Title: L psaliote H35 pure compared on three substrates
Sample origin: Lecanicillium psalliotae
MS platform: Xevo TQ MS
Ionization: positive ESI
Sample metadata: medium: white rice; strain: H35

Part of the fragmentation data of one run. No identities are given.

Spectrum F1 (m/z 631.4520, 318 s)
193.048 / 18
197.092 / 13
251.074 / 14
281.108 / 15
299.115 / 12
301.223 / 13
305.158 / 14
335.176 / 14
337.193 / 15
339.218 / 40
346.107 / 17
349.146 / 15
497.325 / 14
518.174 / 17
531.317 / 19
531.340 / 26
532.338 / 46
533.344 / 73
534.361 / 19
577.200 / 15
577.385 / 19
579.399 / 19
589.384 / 13
595.373 / 12
595.887 / 17
596.417 / 13
596.761 / 16
597.412 / 19
612.376 / 22
613.299 / 13
613.402 / 100
614.401 / 43
614.429 / 14
615.335 / 15
615.414 / 84
616.408 / 25

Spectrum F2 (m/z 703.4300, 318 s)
184.071 / 33
211.033 / 54
215.110 / 79
265.096 / 46
281.107 / 42
301.222 / 100
307.087 / 40
330.165 / 77
335.178 / 71
348.130 / 38
354.400 / 46
355.161 / 44
363.126 / 56
367.139 / 70
376.099 / 40
387.202 / 38
389.177 / 34
390.155 / 49
391.168 / 60
408.125 / 41
491.230 / 64
501.246 / 69
511.766 / 35
533.186 / 36
551.292 / 96
578.335 / 35
587.324 / 69
618.201 / 49
642.208 / 66
642.327 / 77
648.237 / 50
654.369 / 42
662.233 / 34
685.378 / 44
686.052 / 34
697.177 / 45

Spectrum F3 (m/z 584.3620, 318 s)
84.083 / 12
121.100 / 12
123.118 / 27
214.910 / 11
233.060 / 22
238.072 / 15
283.263 / 12
298.197 / 27
298.218 / 11
323.080 / 9
323.226 / 9
326.297 / 10
342.252 / 9
366.343 / 16
370.190 / 10
370.220 / 16
382.336 / 18
383.315 / 9
383.332 / 21
384.343 / 100
384.365 / 31
387.141 / 9
502.044 / 13
525.360 / 9
544.182 / 9
545.202 / 10
545.241 / 11
545.286 / 9
553.270 / 10
565.331 / 10
567.291 / 14
569.386 / 13

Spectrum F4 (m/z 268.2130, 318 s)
112.991 / 31
130.068 / 100
132.086 / 37
137.100 / 32
145.102 / 34
157.062 / 30
183.114 / 33
185.136 / 29
187.005 / 64
187.992 / 43
189.127 / 29
209.029 / 27
209.131 / 29
210.069 / 54
211.048 / 44
211.149 / 38
212.122 / 49
222.056 / 42
224.112 / 37
225.161 / 37
227.044 / 65
249.087 / 33
252.065 / 28
252.151 / 31
254.155 / 38
268.212 / 95

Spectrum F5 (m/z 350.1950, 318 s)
133.100 / 3
170.999 / 8
172.121 / 3
183.000 / 3
195.052 / 6
201.023 / 3
211.023 / 3
222.105 / 3
223.104 / 3
225.088 / 3
236.128 / 5
241.053 / 8
251.075 / 3
258.068 / 4
259.211 / 4
267.072 / 5
269.301 / 3
277.217 / 4
303.198 / 9
309.111 / 3
309.129 / 4
311.117 / 6
311.182 / 6
313.179 / 100
316.181 / 3
332.161 / 3
332.178 / 3
332.225 / 5
333.159 / 8
333.207 / 5
334.186 / 4
334.201 / 5
335.180 / 18
348.137 / 4

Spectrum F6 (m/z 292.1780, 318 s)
93.069 / 7
95.053 / 12
107.087 / 9
119.084 / 7
131.087 / 15
135.084 / 7
137.094 / 14
145.105 / 19
147.085 / 9
149.094 / 12
151.112 / 8
159.118 / 19
163.105 / 9
163.117 / 12
165.125 / 14
171.114 / 8
175.110 / 11
177.130 / 15
187.116 / 8
213.066 / 7
217.160 / 32
223.132 / 26
227.181 / 10
231.174 / 8
237.150 / 8
245.189 / 20
253.099 / 22
254.047 / 9
255.175 / 11
257.189 / 14
273.185 / 46
274.189 / 10
274.213 / 8
275.200 / 100
276.203 / 17
277.215 / 7

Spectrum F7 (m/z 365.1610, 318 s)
156.979 / 13
170.997 / 39
185.012 / 16
191.030 / 24
193.060 / 22
199.025 / 18
251.126 / 100
252.131 / 24
265.053 / 21
271.109 / 38
278.060 / 25
283.061 / 21
285.067 / 34
293.206 / 17
293.217 / 16
301.165 / 16
303.190 / 53
307.085 / 19
318.153 / 14
321.049 / 16
323.211 / 14
326.965 / 14
327.105 / 19
347.128 / 17
347.175 / 26
349.122 / 30
349.193 / 15
350.136 / 14
351.139 / 29
351.165 / 19

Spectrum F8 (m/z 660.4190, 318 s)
177.122 / 26
181.066 / 14
184.070 / 14
239.065 / 19
250.139 / 18
271.112 / 17
282.070 / 14
332.138 / 19
333.179 / 16
334.158 / 18
346.152 / 17
348.150 / 31
349.134 / 16
349.172 / 100
350.152 / 41
350.181 / 21
351.138 / 19
351.168 / 63
353.196 / 24
367.158 / 15
368.165 / 20
369.168 / 34
369.192 / 18
471.071 / 14
547.318 / 19
614.443 / 19
619.352 / 16
623.297 / 16
624.624 / 17
625.444 / 27
642.440 / 14
643.372 / 15
643.412 / 28
643.448 / 21
644.403 / 14
660.411 / 22

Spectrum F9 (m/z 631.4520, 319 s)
101.064 / 18
229.113 / 13
253.080 / 19
277.197 / 11
309.098 / 14
319.181 / 14
335.179 / 13
337.192 / 14
339.290 / 12
340.137 / 9
352.138 / 10
353.123 / 8
366.259 / 10
389.183 / 13
393.194 / 13
491.301 / 10
513.311 / 10
552.178 / 9
591.251 / 9
592.168 / 9
596.389 / 11
596.418 / 17
597.402 / 18
598.400 / 12
598.434 / 19
612.401 / 23
613.354 / 9
613.394 / 43
613.428 / 15
614.408 / 25
614.442 / 37
615.382 / 10
615.425 / 100
616.421 / 16
616.452 / 68

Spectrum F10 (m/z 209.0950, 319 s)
101.049 / 36
126.057 / 29
126.947 / 74
126.968 / 34
131.084 / 30
139.071 / 28
143.086 / 47
149.955 / 32
165.131 / 49
167.931 / 82
169.101 / 51
170.012 / 82
170.102 / 34
170.991 / 32
171.000 / 89
179.088 / 34
182.117 / 57
184.122 / 44
185.126 / 29
194.120 / 39
195.115 / 99
196.127 / 65
209.099 / 100

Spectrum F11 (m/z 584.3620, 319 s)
107.085 / 17
124.117 / 18
133.064 / 24
144.082 / 20
202.969 / 31
255.201 / 36
275.201 / 17
276.006 / 17
281.146 / 25
296.235 / 18
309.107 / 26
326.287 / 41
336.210 / 17
351.148 / 18
367.180 / 17
382.330 / 40
382.348 / 17
383.334 / 98
384.347 / 100
402.214 / 31
414.909 / 21
445.998 / 17
451.169 / 21
456.126 / 23
488.287 / 16
527.375 / 57
537.398 / 19
543.290 / 29
544.151 / 19
558.346 / 32
565.430 / 18
569.303 / 17
570.299 / 20
584.357 / 50

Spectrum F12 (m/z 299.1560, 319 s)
105.071 / 17
119.089 / 19
133.100 / 27
147.088 / 19
147.162 / 17
173.132 / 31
175.149 / 48
188.908 / 57
189.124 / 44
197.136 / 17
205.171 / 25
208.009 / 16
210.135 / 22
216.902 / 60
227.182 / 19
240.137 / 25
241.150 / 22
241.191 / 18
254.102 / 16
257.092 / 23
257.197 / 18
259.204 / 36
261.065 / 17
267.210 / 33
281.141 / 23
281.190 / 25
282.093 / 18
282.152 / 20
283.171 / 36
283.210 / 56
285.224 / 100

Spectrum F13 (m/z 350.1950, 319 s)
121.103 / 2
158.994 / 3
170.997 / 6
181.043 / 4
194.114 / 3
227.180 / 2
250.097 / 3
253.115 / 2
260.104 / 3
267.047 / 2
267.070 / 2
268.067 / 3
294.240 / 2
308.149 / 4
311.147 / 2
311.178 / 2
313.178 / 100
315.158 / 3
316.184 / 3
317.180 / 2
328.183 / 2
331.145 / 3
332.185 / 3
332.217 / 10
333.168 / 3
334.169 / 4
334.198 / 23
335.184 / 8
350.191 / 8

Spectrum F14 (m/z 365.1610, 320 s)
112.074 / 21
133.066 / 18
170.016 / 23
171.042 / 26
180.102 / 20
193.122 / 21
210.110 / 95
211.096 / 27
237.020 / 20
250.076 / 21
275.200 / 24
277.085 / 29
293.161 / 18
293.213 / 100
294.216 / 22
301.163 / 31
301.181 / 27
303.191 / 58
319.186 / 20
321.200 / 28
323.079 / 46
323.176 / 37
325.114 / 18
325.141 / 28
325.188 / 18
327.143 / 28
327.197 / 22
327.250 / 55
347.174 / 56
347.231 / 38
348.205 / 26
351.166 / 18

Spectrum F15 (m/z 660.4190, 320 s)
184.075 / 13
222.128 / 20
273.181 / 13
318.093 / 13
318.171 / 12
332.126 / 13
333.174 / 36
337.194 / 14
343.180 / 16
343.226 / 14
347.124 / 21
347.159 / 20
348.137 / 20
349.135 / 21
349.151 / 35
349.173 / 37
350.162 / 22
351.182 / 100
351.205 / 17
365.136 / 23
367.153 / 30
368.163 / 32
369.172 / 18
490.142 / 19
506.307 / 21
541.246 / 14
560.025 / 12
560.257 / 22
623.409 / 21
644.384 / 14
644.414 / 23
645.389 / 15
660.410 / 40

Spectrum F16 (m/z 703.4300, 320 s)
133.065 / 29
170.994 / 56
172.139 / 27
225.079 / 27
240.098 / 34
274.140 / 31
285.220 / 34
292.187 / 23
303.230 / 23
341.101 / 25
349.139 / 29
352.140 / 24
355.139 / 61
357.157 / 26
360.144 / 33
363.238 / 28
364.212 / 52
373.160 / 23
381.150 / 60
383.139 / 100
383.220 / 27
384.162 / 32
385.140 / 25
505.234 / 24
515.274 / 42
531.279 / 34
540.091 / 33
544.974 / 24
643.381 / 25
657.062 / 32
660.410 / 29
667.353 / 26
670.307 / 30
670.920 / 27
683.297 / 50
688.722 / 34

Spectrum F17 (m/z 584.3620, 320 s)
184.018 / 25
205.189 / 34
225.005 / 31
247.144 / 24
256.848 / 22
262.040 / 29
265.063 / 21
265.202 / 28
283.111 / 42
284.211 / 38
309.091 / 21
313.300 / 27
325.267 / 26
330.125 / 29
349.147 / 48
351.144 / 21
365.125 / 35
374.144 / 30
382.338 / 52
383.155 / 23
383.342 / 57
384.343 / 100
387.178 / 53
412.213 / 25
457.238 / 28
525.271 / 29
533.362 / 25
539.283 / 29
546.188 / 22
547.278 / 28
568.380 / 42
584.370 / 55

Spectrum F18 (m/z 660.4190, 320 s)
133.065 / 9
184.072 / 11
193.001 / 11
195.073 / 9
277.101 / 9
313.133 / 11
317.197 / 8
322.167 / 9
333.172 / 32
338.203 / 10
348.138 / 31
348.228 / 15
349.142 / 24
349.162 / 30
350.131 / 8
350.245 / 9
351.182 / 100
351.218 / 7
369.180 / 20
369.197 / 24
370.149 / 11
478.268 / 13
499.297 / 11
506.322 / 9
517.310 / 8
565.320 / 12
577.256 / 7
618.352 / 8
622.420 / 7
623.416 / 12
641.438 / 7
643.289 / 8
644.332 / 8
645.272 / 7
645.411 / 10
660.418 / 10

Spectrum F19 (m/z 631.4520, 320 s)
138.135 / 13
205.158 / 13
309.105 / 15
321.123 / 17
335.182 / 19
337.198 / 20
348.121 / 17
348.147 / 26
349.142 / 20
363.122 / 13
378.323 / 11
430.276 / 15
453.024 / 15
455.253 / 12
476.051 / 12
489.332 / 12
494.268 / 13
511.694 / 13
542.301 / 14
550.397 / 12
578.415 / 17
585.323 / 16
592.456 / 11
595.400 / 18
597.407 / 37
612.376 / 16
612.426 / 12
613.404 / 100
614.311 / 24
614.395 / 14
615.417 / 12
617.404 / 11
631.444 / 32

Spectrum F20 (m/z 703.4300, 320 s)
123.107 / 46
170.058 / 36
285.202 / 87
295.076 / 38
350.155 / 71
351.164 / 34
357.108 / 47
360.128 / 100
362.152 / 35
371.153 / 40
373.178 / 40
375.132 / 49
376.186 / 55
380.172 / 40
392.131 / 43
393.162 / 40
394.093 / 63
395.163 / 65
401.193 / 43
402.190 / 63
410.993 / 34
416.221 / 35
419.215 / 65
425.170 / 50
467.327 / 43
518.122 / 34
529.301 / 49
544.010 / 50
560.987 / 41
565.270 / 41
643.132 / 48
649.286 / 36
662.265 / 37
666.156 / 34
684.314 / 63
703.420 / 87

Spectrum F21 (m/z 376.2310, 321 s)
209.127 / 17
292.203 / 19
293.186 / 47
294.193 / 12
302.186 / 61
303.192 / 17
335.170 / 19
335.186 / 12
335.217 / 33
336.216 / 11
337.175 / 18
337.200 / 60
338.180 / 12
346.199 / 100
347.211 / 20
358.251 / 29

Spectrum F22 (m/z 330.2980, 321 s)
275.198 / 14
284.162 / 38
290.115 / 15
290.209 / 100
291.214 / 29
292.101 / 13
304.214 / 50
304.228 / 78
312.318 / 24
312.337 / 19
315.195 / 36

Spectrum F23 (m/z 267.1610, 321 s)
124.967 / 22
128.997 / 22
133.103 / 21
150.013 / 37
151.144 / 18
169.097 / 15
181.085 / 14
183.067 / 37
185.011 / 16
197.134 / 23
209.127 / 15
211.150 / 48
214.171 / 25
222.083 / 29
224.157 / 18
225.021 / 20
225.038 / 36
225.060 / 16
225.076 / 50
225.163 / 65
226.046 / 29
226.086 / 23
227.039 / 100
227.055 / 37
229.036 / 17
236.127 / 17
240.183 / 15
250.122 / 18
251.081 / 14

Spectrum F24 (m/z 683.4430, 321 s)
112.991 / 18
140.987 / 10
156.970 / 14
156.979 / 21
158.972 / 13
170.995 / 38
172.991 / 53
174.989 / 9
187.008 / 9
199.027 / 19
213.044 / 44
214.048 / 14
215.037 / 44
216.045 / 12
229.036 / 11
230.044 / 11
231.028 / 9
243.034 / 13
351.122 / 10
351.147 / 46
352.143 / 16
352.160 / 16
353.140 / 48
353.163 / 13
369.137 / 27
369.160 / 72
369.184 / 22
370.159 / 58
371.149 / 100
371.174 / 73
372.150 / 25
372.173 / 18
373.170 / 46
430.032 / 9
641.146 / 10
669.269 / 11

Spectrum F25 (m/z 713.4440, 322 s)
107.083 / 22
136.078 / 14
213.041 / 15
227.021 / 18
237.022 / 21
245.033 / 21
263.058 / 20
313.270 / 17
335.249 / 25
351.141 / 21
359.153 / 20
369.154 / 26
370.157 / 19
371.154 / 27
382.212 / 22
386.089 / 25
387.174 / 14
401.144 / 65
401.178 / 39
401.205 / 38
401.999 / 31
403.144 / 23
404.142 / 22
444.062 / 19
527.229 / 16
558.238 / 14
573.212 / 19
573.476 / 34
573.505 / 100
574.496 / 52
577.239 / 19
583.982 / 20
587.105 / 15
615.487 / 18
653.346 / 21
696.301 / 17

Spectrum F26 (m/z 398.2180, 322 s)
124.991 / 43
125.095 / 19
226.050 / 24
227.039 / 23
249.046 / 15
294.075 / 16
303.047 / 24
317.197 / 57
318.195 / 17
333.102 / 20
334.196 / 14
357.149 / 52
357.199 / 100
359.130 / 48
359.155 / 22
359.218 / 33
360.128 / 19
360.161 / 19
361.141 / 42
361.165 / 13
361.192 / 36
379.223 / 21
380.151 / 18
380.188 / 21
380.243 / 18
381.154 / 19
381.286 / 25

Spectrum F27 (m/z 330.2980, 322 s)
147.116 / 5
161.134 / 8
205.113 / 5
207.045 / 6
251.063 / 5
251.088 / 16
273.188 / 6
284.164 / 25
285.165 / 5
289.172 / 10
290.072 / 7
290.168 / 13
290.208 / 37
291.066 / 5
291.215 / 11
292.087 / 7
304.224 / 100
305.232 / 26
312.338 / 6
313.223 / 5
314.213 / 10
315.176 / 5
315.191 / 6
316.232 / 7

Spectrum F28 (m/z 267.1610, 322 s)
105.069 / 11
121.100 / 18
143.085 / 9
155.090 / 12
170.101 / 9
181.020 / 22
181.044 / 12
186.013 / 9
188.111 / 37
189.024 / 10
197.081 / 9
197.128 / 20
199.150 / 11
207.112 / 11
207.127 / 8
211.145 / 29
212.156 / 11
222.133 / 11
224.101 / 17
225.057 / 28
225.163 / 25
227.048 / 100
227.092 / 15
227.157 / 8
228.051 / 25
229.061 / 14
239.168 / 9
250.056 / 10
250.168 / 8
250.219 / 20
251.138 / 12
252.117 / 24

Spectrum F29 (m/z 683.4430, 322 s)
167.064 / 17
170.991 / 16
176.994 / 12
185.010 / 14
267.102 / 13
273.291 / 18
299.085 / 16
323.147 / 11
342.115 / 16
343.140 / 13
351.153 / 40
351.176 / 17
352.146 / 14
353.146 / 49
353.184 / 14
353.202 / 12
353.225 / 16
355.127 / 12
356.068 / 14
367.141 / 22
368.184 / 16
369.157 / 96
370.159 / 17
370.186 / 14
371.151 / 62
371.174 / 100
372.172 / 13
372.201 / 12
373.165 / 20
373.186 / 13
376.117 / 13
478.728 / 20
625.255 / 23
665.393 / 17
668.535 / 11
669.273 / 29

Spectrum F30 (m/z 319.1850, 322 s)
158.986 / 9
167.013 / 30
199.151 / 10
210.044 / 15
235.089 / 18
239.035 / 14
243.209 / 11
251.127 / 12
255.174 / 17
262.220 / 14
263.162 / 14
272.095 / 12
273.168 / 13
273.187 / 33
279.055 / 14
279.102 / 13
280.060 / 9
281.065 / 14
281.093 / 41
282.061 / 17
285.237 / 13
301.162 / 13
301.178 / 51
301.213 / 18
301.225 / 10
302.173 / 26
302.213 / 100
303.146 / 12
303.217 / 22
319.185 / 52
